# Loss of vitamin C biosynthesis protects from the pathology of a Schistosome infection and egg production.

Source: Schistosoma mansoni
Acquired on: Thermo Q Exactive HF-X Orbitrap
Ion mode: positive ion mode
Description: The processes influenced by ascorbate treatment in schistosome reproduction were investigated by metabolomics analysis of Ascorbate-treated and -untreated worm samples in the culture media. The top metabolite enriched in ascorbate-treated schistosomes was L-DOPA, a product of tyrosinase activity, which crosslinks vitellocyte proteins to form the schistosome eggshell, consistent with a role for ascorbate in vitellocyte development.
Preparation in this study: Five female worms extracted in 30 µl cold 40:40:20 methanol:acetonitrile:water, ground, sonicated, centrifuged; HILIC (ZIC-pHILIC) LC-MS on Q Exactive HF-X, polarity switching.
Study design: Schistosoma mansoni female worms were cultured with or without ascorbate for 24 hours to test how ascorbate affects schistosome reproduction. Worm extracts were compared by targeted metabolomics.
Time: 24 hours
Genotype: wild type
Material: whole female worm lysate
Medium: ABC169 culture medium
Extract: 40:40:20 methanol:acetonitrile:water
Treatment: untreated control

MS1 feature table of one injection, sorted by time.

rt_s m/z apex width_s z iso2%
76 770.602 1.8e6 10 - -
76 116.107 1.7e6 6 - -
76 170.153 1.7e6 10 - -
76 814.630 1.6e6 7 - -
76 650.438 1.5e6 5 - -
76 129.090 1.4e6 14 - -
76 864.643 1.2e6 14 - -
76 93.057 1.1e6 11 - -
76 246.169 1.0e6 16 - -
76 272.148 1.0e6 8 - -
76 265.106 7.9e5 7 - -
77 783.633 2.5e6 5 - -
77 120.080 2.4e6 6 - -
77 203.139 2.4e6 7 - -
77 179.081 2.2e6 9 - -
77 721.583 1.9e6 6 - -
77 608.462 1.7e6 7 - -
77 300.470 1.6e6 11 - -
77 198.185 1.4e6 16 - -
77 606.448 1.4e6 5 - -
77 282.278 1.4e6 6 - -
77 196.096 1.0e6 19 - -
77 77.823 9.7e5 10 - -
78 508.338 2.1e6 6 - -
78 536.369 1.8e6 5 - -
78 434.338 1.3e6 7 - -
79 283.174 2.4e6 5 - -
79 158.117 2.3e6 9 - -
79 464.312 2.3e6 6 - -
79 243.206 2.2e6 10 - -
79 256.175 2.1e6 3 - -
79 352.131 1.8e6 5 - -
79 454.291 1.4e6 5 - -
79 309.126 1.3e6 5 - -
79 330.201 1.3e6 5 - -
79 124.086 1.3e6 3 - -
79 231.170 1.3e6 6 - -
79 468.307 1.2e6 5 - -
79 162.038 9.4e5 5 - -
79 838.557 7.8e5 8 - -
79 151.096 6.6e5 10 - -
81 526.312 2.5e6 5 - -
81 233.149 2.4e6 6 - -
81 326.206 2.3e6 5 - -
81 166.081 2.0e6 3 - -
81 206.138 1.9e6 5 - -
81 439.290 1.8e6 5 - -
81 565.312 1.8e6 5 - -
81 494.322 1.6e6 6 - -
81 518.320 1.5e6 7 - -
81 555.291 1.5e6 5 - -
81 128.070 1.4e6 11 - -
81 509.378 1.3e6 6 - -
81 623.313 1.3e6 6 - -
81 361.273 1.2e6 5 - -
81 587.354 1.2e6 5 - -
81 112.075 1.1e6 3 - -
81 339.288 1.1e6 3 - -
81 313.273 1.0e6 5 - -
81 213.123 9.8e5 5 - -
81 251.150 7.3e5 9 - -
81 373.061 5.9e5 9 - -
81 85.028 5.5e5 8 - -
81 154.086 5.4e5 6 - -
81 162.076 5.2e5 10 - -
82 109.076 2.2e6 5 - -
82 136.061 1.5e6 10 - -
82 126.055 1.5e6 9 - -
82 102.055 7.7e5 10 - -
82 145.133 7.3e5 11 - -
82 133.076 6.9e5 8 - -
82 146.081 6.8e5 10 - -
82 100.075 6.5e5 9 - -
82 90.091 5.7e5 9 - -
82 110.060 5.5e5 17 - -
83 166.083 1.8e6 5 - -
83 166.082 1.6e6 8 - -
84 189.123 1.4e6 11 - -
84 241.154 1.3e6 7 - -
84 166.127 1.1e6 9 - -
84 124.058 1.0e6 10 - -
84 562.325 9.1e5 10 - -
84 804.548 8.6e5 9 - -
84 319.185 6.7e5 7 - -
84 409.161 6.0e5 8 - -
84 768.587 4.9e5 10 - -
84 859.601 4.6e5 11 - -
84 111.055 3.9e5 14 - -
84 864.644 3.6e5 9 - -
84 172.096 3.3e5 6 - -
84 392.286 3.0e5 16 - -
84 335.278 2.8e5 8 - -
84 512.415 2.6e5 10 - -
84 212.200 2.5e5 8 - -
84 135.116 2.5e5 8 - -
84 167.142 2.5e5 11 - -
85 90.055 1.6e6 17 - -
85 199.107 6.4e5 11 - -
85 144.065 3.9e5 16 - -
85 718.573 3.5e5 7 - -
85 268.132 2.6e5 9 - -
85 127.086 2.3e5 30 - -
86 367.164 1.1e6 9 - -
86 257.056 6.8e5 10 - -
86 218.138 6.2e5 9 - -
86 862.630 5.5e5 10 1 -
86 185.128 4.9e5 9 - -
86 856.582 3.7e5 11 - -
86 163.122 3.4e5 9 - -
86 106.073 2.9e5 6 - -
86 192.159 2.8e5 9 - -
86 468.439 2.7e5 9 - -
86 836.543 2.2e5 7 - -
87 220.117 2.4e6 7 - -
87 305.123 1.5e6 7 1 -
87 198.052 9.2e5 8 - -
87 183.091 8.2e5 16 - -
87 204.122 7.1e5 14 - -
87 813.614 7.1e5 6 - -
87 186.123 6.4e5 12 - -
87 772.620 5.7e5 10 - -
87 185.092 4.9e5 10 - -
87 222.052 4.3e5 10 - -
87 820.523 4.2e5 10 - -
87 425.155 4.0e5 7 - -
87 110.104 4.0e5 8 - -
87 735.570 3.9e5 22 - -
87 805.552 3.8e5 10 - -
87 246.144 3.8e5 10 - -
87 132.080 2.9e5 7 - -
87 420.200 2.8e5 14 - -
87 137.059 2.4e5 8 - -
87 300.470 2.4e5 13 - -
87 441.412 2.3e5 17 - -
89 166.100 3.2e5 14 - -
92 194.081 1.8e5 8 - -
94 147.112 2.6e5 16 - -
94 131.070 1.2e5 7 - -
95 353.115 2.0e6 14 1 -
95 506.191 1.1e6 7 - -
95 198.087 7.2e5 13 - -
95 446.236 3.9e5 11 - -
95 244.154 3.2e5 10 - -
95 165.051 3.2e5 8 - -
95 695.357 2.6e5 16 - -
95 125.107 2.6e5 8 - -
95 205.118 2.1e5 9 - -
95 300.201 2.1e5 15 - -
95 131.085 1.7e5 10 - -
95 237.112 1.6e5 8 - -
95 191.106 1.3e5 9 - -
99 772.584 2.5e5 8 - -
99 680.477 2.4e5 10 - -
100 181.025 2.5e6 30 - -
100 166.082 1.1e6 5 1 -
100 445.232 9.8e5 8 - -
100 268.103 7.0e5 28 - -
100 309.126 5.6e5 12 - -
100 585.337 2.9e5 18 - -
100 300.216 2.8e5 8 - -
100 129.065 2.1e5 10 - -
100 97.039 1.8e5 18 - -
100 142.086 1.5e5 7 - -
100 750.540 1.4e5 10 - -
101 371.100 4.7e5 26 - -
101 93.070 2.1e5 5 - -
101 166.103 2.1e5 16 - -
101 729.588 1.9e5 8 - -
101 274.164 1.7e5 11 - -
101 211.107 1.6e5 14 - -
101 239.078 1.5e5 10 - -
101 841.577 1.2e5 6 - -
102 146.082 2.9e5 10 - -
102 194.117 2.8e5 14 - -
102 218.138 2.7e5 17 - -
102 425.156 1.9e5 7 - -
102 831.571 1.6e5 14 - -
102 114.037 1.2e5 6 - -
103 166.082 1.2e6 9 1 -
103 198.052 1.0e6 26 - -
103 222.052 5.2e5 33 - -
103 540.424 4.8e5 16 1 -
103 241.154 3.3e5 7 - -
103 136.039 2.5e5 12 - -
103 223.063 2.3e5 24 - -
103 313.142 1.8e5 19 - -
103 93.058 1.6e5 7 - -
104 176.139 8.5e5 9 - -
104 446.119 1.8e5 15 - -
106 355.062 3.9e5 8 - -
106 463.146 1.6e5 19 - -
106 608.464 1.4e5 11 - -
106 179.106 1.2e5 11 - -
107 304.299 1.4e5 9 - -
108 376.258 2.1e5 5 - -
109 203.183 2.5e5 16 - -
109 458.345 2.3e5 16 - -
110 81.045 2.5e5 6 - -
110 794.601 2.3e5 14 - -
110 187.126 1.9e5 10 - -
111 171.149 1.5e6 26 - -
111 225.386 7.0e5 15 - -
111 116.107 4.2e5 22 - -
111 610.182 2.6e5 6 - -
111 168.123 2.3e5 14 - -
111 192.138 1.9e5 9 - -
112 74.096 2.2e6 6 - -
112 234.076 1.5e6 9 - -
112 95.060 1.1e6 23 - -
112 189.123 1.0e6 7 - -
112 250.050 8.8e5 12 - -
112 804.549 8.0e5 18 - -
112 112.086 6.9e5 34 - -
112 185.128 4.7e5 28 - -
112 170.128 3.1e5 18 - -
112 119.084 2.8e5 6 - -
112 115.086 2.4e5 8 - -
112 300.216 2.4e5 11 - -
114 239.105 1.1e6 17 - -
114 123.080 7.0e5 9 - -
114 830.566 6.4e5 19 - -
114 794.566 5.9e5 5 - -
114 100.075 5.2e5 18 - -
114 108.080 4.2e5 26 - -
114 300.470 3.4e5 26 - -
114 828.549 3.1e5 15 - -
114 215.138 3.1e5 7 - -
114 84.064 2.9e5 20 - -
115 122.081 1.3e6 15 - -
115 781.555 6.8e5 19 - -
115 243.182 6.1e5 20 - -
115 735.571 5.9e5 15 - -
115 122.096 5.7e5 9 - -
115 156.138 5.0e5 15 - -
115 766.536 4.6e5 10 - -
115 497.342 4.5e5 10 - -
115 114.055 2.6e5 7 - -
115 77.814 2.6e5 9 - -
115 158.153 2.2e5 7 - -
115 124.052 2.2e5 8 - -
116 74.060 4.2e5 16 - -
116 166.073 2.8e5 25 - -
116 186.055 2.4e5 7 - -
117 219.133 8.4e5 14 - -
117 796.582 7.5e5 15 - -
117 214.090 6.6e5 23 - -
117 128.110 5.4e5 8 - -
117 168.092 3.0e5 8 - -
117 260.159 2.6e5 7 - -
117 142.122 2.5e5 11 - -
117 546.352 2.1e5 16 - -
117 212.200 2.0e5 7 - -
118 118.110 2.2e6 5 - -
118 812.607 1.8e6 20 - -
118 257.146 1.3e6 10 - -
118 118.097 7.5e5 8 - -
118 166.090 7.1e5 6 - -
118 860.614 5.7e5 22 1 -
118 128.080 4.7e5 10 - -
118 769.555 4.6e5 18 - -
118 167.083 3.0e5 11 - -
118 120.093 2.8e5 16 - -
118 77.881 2.7e5 23 - -
118 256.175 2.2e5 8 - -
119 86.060 6.9e5 12 - -
119 90.091 5.8e5 14 - -
119 128.110 4.7e5 12 - -
120 184.169 1.5e6 16 1 -
120 114.066 4.8e5 39 - -
120 76.039 3.1e5 44 - -
120 300.472 2.9e5 12 - -
121 780.551 2.0e6 17 - -
121 223.107 6.6e5 18 - -
121 217.198 5.8e5 14 - -
121 165.078 4.8e5 7 - -
121 233.149 4.7e5 24 - -
121 174.148 4.4e5 10 - -
121 205.118 3.7e5 22 - -
121 344.227 3.5e5 19 - -
121 300.199 2.7e5 19 - -
121 675.541 2.2e5 14 - -
121 77.847 2.2e5 14 - -
121 403.174 2.1e5 12 - -
121 286.201 2.0e5 15 - -
123 836.614 2.5e6 23 1 -
123 732.551 2.2e6 18 1 -
123 832.582 1.5e6 24 1 -
123 130.158 1.4e6 29 - -
123 759.570 1.4e6 51 - -
123 858.598 8.5e5 15 1 -
123 701.557 6.9e5 17 - -
123 862.629 6.3e5 23 - -
123 813.615 5.9e5 17 - -
123 160.133 5.8e5 11 - -
123 329.173 5.3e5 6 - -
123 754.534 3.6e5 25 - -
123 77.824 2.6e5 31 - -
123 840.638 2.6e5 17 - -
123 163.122 2.0e5 15 - -
125 118.063 2.1e6 11 - -
125 118.066 6.4e5 10 - -
125 166.047 3.7e5 31 - -
126 118.110 2.4e6 8 - -
126 102.091 2.2e6 23 - -
126 108.057 4.1e5 11 - -
126 117.102 3.7e5 10 - -
126 138.091 3.7e5 19 - -
126 155.154 2.8e5 6 - -
126 118.425 2.8e5 19 - -
126 125.071 2.3e5 7 - -
126 427.279 1.9e5 14 - -
127 768.551 6.0e5 14 - -
128 274.273 3.3e5 35 - -
129 172.132 1.2e6 33 - -
129 118.094 1.2e6 25 - -
131 95.085 3.0e5 16 - -
131 111.055 2.9e5 33 - -
132 257.146 1.6e6 7 - -
132 118.098 5.2e5 5 - -
132 273.120 3.1e5 12 - -
133 84.063 2.5e5 6 - -
133 763.593 1.7e5 11 - -
133 70.065 1.5e5 9 - -
134 118.111 1.8e6 7 - -
134 103.955 3.8e5 17 - -
134 554.439 1.5e5 8 - -
135 72.081 2.1e5 10 - -
135 81.988 1.8e5 10 - -
135 152.948 1.7e5 28 - -
135 471.305 1.6e5 9 - -
135 121.101 1.4e5 8 - -
136 237.911 3.0e5 7 - -
137 118.063 1.7e6 7 - -
139 120.081 4.6e5 9 - -
140 208.154 1.1e6 28 - -
140 863.633 2.3e5 23 - -
141 79.989 2.2e6 26 - -
141 762.590 1.1e6 26 - -
141 151.096 8.4e5 10 - -
141 744.588 6.7e5 28 - -
141 814.629 6.1e5 24 1 -
141 166.082 5.1e5 17 - -
141 707.540 4.0e5 31 - -
141 168.122 3.9e5 19 - -
141 663.451 3.5e5 16 - -
141 864.644 3.4e5 23 - -
141 173.078 3.1e5 8 - -
141 108.057 3.1e5 9 - -
141 121.065 3.0e5 34 - -
141 86.950 2.5e5 14 - -
141 822.597 2.4e5 12 - -
141 120.093 2.1e5 10 - -
141 201.204 2.1e5 7 - -
142 294.144 3.8e5 18 - -
142 750.541 3.5e5 32 - -
142 795.572 3.4e5 10 - -
142 877.664 1.7e5 20 - -
142 81.045 1.2e5 7 - -
143 233.914 1.3e6 18 - -
143 166.090 4.2e5 12 - -
143 255.158 4.0e5 15 - -
143 117.749 3.4e5 26 - -
143 654.330 3.2e5 6 - -
143 440.408 2.6e5 20 - -
143 766.535 2.6e5 20 - -
143 310.200 2.5e5 25 - -
143 123.116 2.4e5 35 - -
143 207.123 2.2e5 19 - -
143 77.846 1.8e5 10 - -
144 734.567 1.3e6 31 - -
144 313.320 9.3e5 27 - -
144 839.633 9.3e5 22 1 -
144 253.117 7.7e5 12 - -
144 724.525 5.0e5 10 - -
144 162.112 4.6e5 14 - -
144 773.623 3.8e5 34 - -
144 98.096 2.1e5 17 - -
144 820.583 2.0e5 25 - -
144 125.059 1.5e5 19 - -
144 84.507 1.5e5 8 - -
145 789.617 1.4e6 27 - -
145 746.603 1.2e6 23 1 -
145 785.585 9.4e5 54 - -
145 813.615 6.2e5 23 - -
145 774.598 5.5e5 5 - -
145 718.572 4.8e5 20 - -
145 175.107 4.3e5 8 - -
145 797.585 4.2e5 14 - -
145 100.112 3.9e5 8 - -
145 756.550 3.0e5 57 - -
145 179.081 2.6e5 12 - -
145 81.070 2.3e5 10 - -
145 186.054 2.0e5 18 - -
145 77.824 1.6e5 9 - -
146 235.912 9.3e5 22 - -
146 192.159 8.1e5 18 - -
146 246.133 2.9e5 17 - -
146 202.107 1.8e5 19 - -
148 769.555 3.5e5 27 - -
148 502.372 3.5e5 25 - -
